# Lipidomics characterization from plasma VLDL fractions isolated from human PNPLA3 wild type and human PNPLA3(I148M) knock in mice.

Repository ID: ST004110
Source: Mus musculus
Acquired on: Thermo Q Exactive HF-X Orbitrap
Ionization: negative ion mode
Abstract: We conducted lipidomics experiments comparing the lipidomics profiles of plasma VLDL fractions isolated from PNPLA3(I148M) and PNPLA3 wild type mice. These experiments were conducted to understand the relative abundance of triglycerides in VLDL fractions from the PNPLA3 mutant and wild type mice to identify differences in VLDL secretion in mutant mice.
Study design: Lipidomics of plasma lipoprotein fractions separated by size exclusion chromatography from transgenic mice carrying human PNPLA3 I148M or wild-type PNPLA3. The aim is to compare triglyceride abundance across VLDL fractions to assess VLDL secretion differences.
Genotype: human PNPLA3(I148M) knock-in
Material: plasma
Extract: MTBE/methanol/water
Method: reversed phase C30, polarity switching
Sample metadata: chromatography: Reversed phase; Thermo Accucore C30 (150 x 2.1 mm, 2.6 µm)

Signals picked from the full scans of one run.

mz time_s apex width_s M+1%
485.1615 1327 7.4e4 12 -
215.1650 1327 6.3e4 5 -
621.6199 1328 1.6e5 47 -
719.5871 1328 1.2e5 49 -
597.5457 1329 1.2e5 95 -
262.1234 1330 9.3e4 9 -
486.4231 1330 6.9e4 10 -
227.1152 1330 6.4e4 7 -
236.9299 1331 1.1e5 13 -
221.1541 1331 8.6e4 19 -
840.9453 1331 8.1e4 10 -
400.1087 1331 7.4e4 23 -
300.0816 1332 1.5e5 29 -
472.9360 1332 1.3e5 48 -
482.4662 1332 8.3e4 20 -
635.6357 1333 1.3e5 29 -
439.8891 1333 8.9e4 11 -
385.1346 1333 8.8e4 17 -
285.9674 1333 8.2e4 13 -
508.8941 1333 7.3e4 7 -
341.1080 1333 7.0e4 13 -
224.8557 1333 1.4e5 16 -
514.9214 1333 8.7e4 40 -
556.8708 1333 8.1e4 7 -
467.9482 1334 9.4e4 16 -
323.0358 1334 6.6e4 9 -
294.1794 1335 1.2e5 15 -
231.0483 1335 8.6e4 33 -
375.1639 1335 6.6e4 3 -
588.8355 1336 7.7e4 9 -
618.8673 1336 7.6e4 4 -
229.9375 1336 7.5e4 9 -
514.4544 1336 6.5e4 4 -
346.8722 1337 1.1e5 9 -
539.5053 1337 8.1e4 8 -
401.9258 1337 5.9e4 7 -
300.1321 1337 5.3e4 8 -
565.5566 1338 1.1e5 17 -
269.1399 1338 1.0e5 10 -
249.1164 1338 9.5e4 13 -
724.6901 1339 1.3e5 12 -
574.8848 1339 7.4e4 17 -
334.9976 1339 6.6e4 8 -
651.6303 1339 1.1e5 14 -
402.9857 1339 9.7e4 10 -
250.1589 1339 9.0e4 6 -
536.9292 1339 7.5e4 23 -
274.9765 1339 7.0e4 8 -
342.0534 1340 8.1e4 7 -
239.1291 1340 7.1e4 17 -
249.0230 1341 9.8e4 34 -
486.4227 1341 6.7e4 13 -
490.8581 1341 6.7e4 4 -
504.8769 1341 5.0e4 5 -
793.6297 1342 9.8e4 12 -
267.0102 1343 1.0e5 9 -
278.1108 1343 9.2e4 7 -
403.1584 1343 7.8e4 11 -
623.5989 1343 7.5e4 11 -
247.7958 1343 7.5e4 5 -
264.9343 1344 9.7e4 19 -
331.1127 1344 9.5e4 17 -
229.1079 1344 7.6e4 12 -
297.1531 1344 7.6e4 14 -
262.0751 1345 1.8e5 7 -
572.8876 1345 1.0e5 15 -
358.0864 1345 1.0e5 22 -
466.9447 1345 9.6e4 27 -
315.1425 1345 9.3e4 8 -
202.9178 1345 7.8e4 11 -
622.6231 1345 7.8e4 7 -
707.6929 1345 7.3e4 8 -
399.1502 1345 7.0e4 11 -
212.9103 1345 6.5e4 13 -
604.8512 1345 5.4e4 11 -
344.0908 1346 9.3e4 11 -
650.6548 1346 8.4e4 10 -
266.9102 1346 7.8e4 7 -
236.9298 1347 1.2e5 11 -
304.1265 1347 1.0e5 8 -
333.9384 1347 9.1e4 11 -
556.8710 1347 7.6e4 6 -
500.9064 1347 1.4e5 71 -
525.4709 1347 1.0e5 15 -
213.0990 1347 8.0e4 30 -
285.9672 1347 7.7e4 6 -
421.9424 1347 5.9e4 12 -
625.5773 1349 1.5e5 11 -
247.0939 1349 1.2e5 7 -
514.4543 1349 1.1e5 12 -
542.8552 1349 7.1e4 12 -
840.9462 1350 1.0e5 5 -
737.5806 1350 7.6e4 10 -
439.8894 1350 7.2e4 10 -
200.9189 1351 1.2e5 11 -
494.9708 1351 8.4e4 5 -
468.4510 1351 6.3e4 9 -
458.8948 1352 1.3e5 41 -
779.7495 1352 1.1e5 29 -
490.8590 1352 9.7e4 7 -
522.9110 1352 7.0e4 4 -
691.6982 1352 6.8e4 15 -
724.6899 1353 1.0e5 14 -
472.9362 1353 9.6e4 30 -
486.9521 1353 8.2e4 20 -
303.1318 1353 7.1e4 9 -
257.1254 1354 8.6e4 16 -
285.9675 1354 8.4e4 8 -
679.6618 1354 8.1e4 5 -
471.1464 1354 6.9e4 18 -
346.8721 1354 1.9e5 5 -
236.9298 1354 1.3e5 25 -
348.8698 1354 1.2e5 20 -
221.1543 1354 1.1e5 26 -
255.1097 1354 6.6e4 7 -
724.8728 1354 6.5e4 7 -
367.9070 1355 1.2e5 5 -
498.7850 1355 1.1e5 8 -
572.8878 1355 9.1e4 10 -
361.1483 1355 8.1e4 9 -
301.5264 1355 7.4e4 16 -
606.8484 1357 1.1e5 17 -
249.2137 1357 9.6e4 18 -
807.7811 1357 9.3e4 27 -
307.1092 1358 9.6e4 11 -
262.1238 1358 8.7e4 12 -
719.5865 1358 8.2e4 5 -
258.1214 1359 6.9e4 9 -
723.6868 1360 1.8e5 27 -
212.9105 1360 1.1e5 9 -
485.1620 1360 1.0e5 7 -
798.6068 1361 1.2e5 55 -
625.5770 1361 1.0e5 8 -
339.2007 1361 7.3e4 4 -
620.8643 1361 6.4e4 6 -
471.4044 1362 1.4e5 52 -
247.0939 1362 1.1e5 8 -
230.0412 1362 1.0e5 84 -
315.1425 1362 8.3e4 14 -
202.9178 1362 8.2e4 7 -
413.0906 1363 2.1e5 32 -
492.8561 1363 9.5e4 48 -
224.8520 1365 2.0e5 76 -
209.1543 1365 1.9e5 22 -
586.8379 1365 1.1e5 13 -
854.9598 1365 8.1e4 4 -
414.1245 1366 2.1e5 18 -
290.1192 1366 2.0e5 21 -
593.5887 1366 1.9e5 10 -
279.0097 1366 1.4e5 5 -
435.8942 1366 1.2e5 6 -
294.9523 1366 1.2e5 18 -
708.6962 1366 9.7e4 5 -
664.6702 1366 7.5e4 8 -
425.4005 1367 2.3e5 26 -
402.9851 1367 2.2e5 4 -
253.0888 1367 2.2e5 5 -
369.1031 1367 2.1e5 11 -
523.5098 1367 2.1e5 11 50
677.6824 1367 2.1e5 10 -
262.0750 1367 1.9e5 19 -
292.0904 1367 1.9e5 10 -
421.9421 1367 1.8e5 8 -
397.3689 1367 1.8e5 15 -
565.5571 1367 1.8e5 11 -
264.9344 1367 1.7e5 8 -
579.5728 1367 1.6e5 12 -
241.0945 1367 1.6e5 12 -
535.9352 1367 1.5e5 11 -
396.8915 1367 1.5e5 7 -
557.9169 1367 1.5e5 10 -
521.9143 1367 1.5e5 12 -
257.1258 1367 1.5e5 10 -
567.5365 1367 1.4e5 9 -
710.6507 1367 1.4e5 9 -
489.9296 1367 1.4e5 7 -
852.9647 1367 1.4e5 26 -
736.5861 1367 1.3e5 27 -
623.5997 1367 1.3e5 4 -
468.8969 1367 1.2e5 9 -
539.5053 1367 1.2e5 14 -
719.5869 1367 1.2e5 25 -
559.4406 1367 1.2e5 8 -
352.8543 1367 1.2e5 7 -
557.8343 1367 1.1e5 17 -
293.1027 1367 1.1e5 6 -
466.9449 1367 1.0e5 16 -
325.0340 1367 8.8e4 17 -
297.0817 1367 8.8e4 7 -
462.3225 1367 7.5e4 11 -
748.6203 1367 7.4e4 6 -
483.4426 1368 1.9e5 17 -
321.9440 1368 1.9e5 5 -
371.9014 1368 1.8e5 6 -
308.9164 1368 1.8e5 5 -
334.9976 1368 1.7e5 10 -
296.8900 1368 1.6e5 3 -
439.8888 1368 1.6e5 7 -
446.9063 1368 1.6e5 6 -
267.0103 1368 1.4e5 15 -
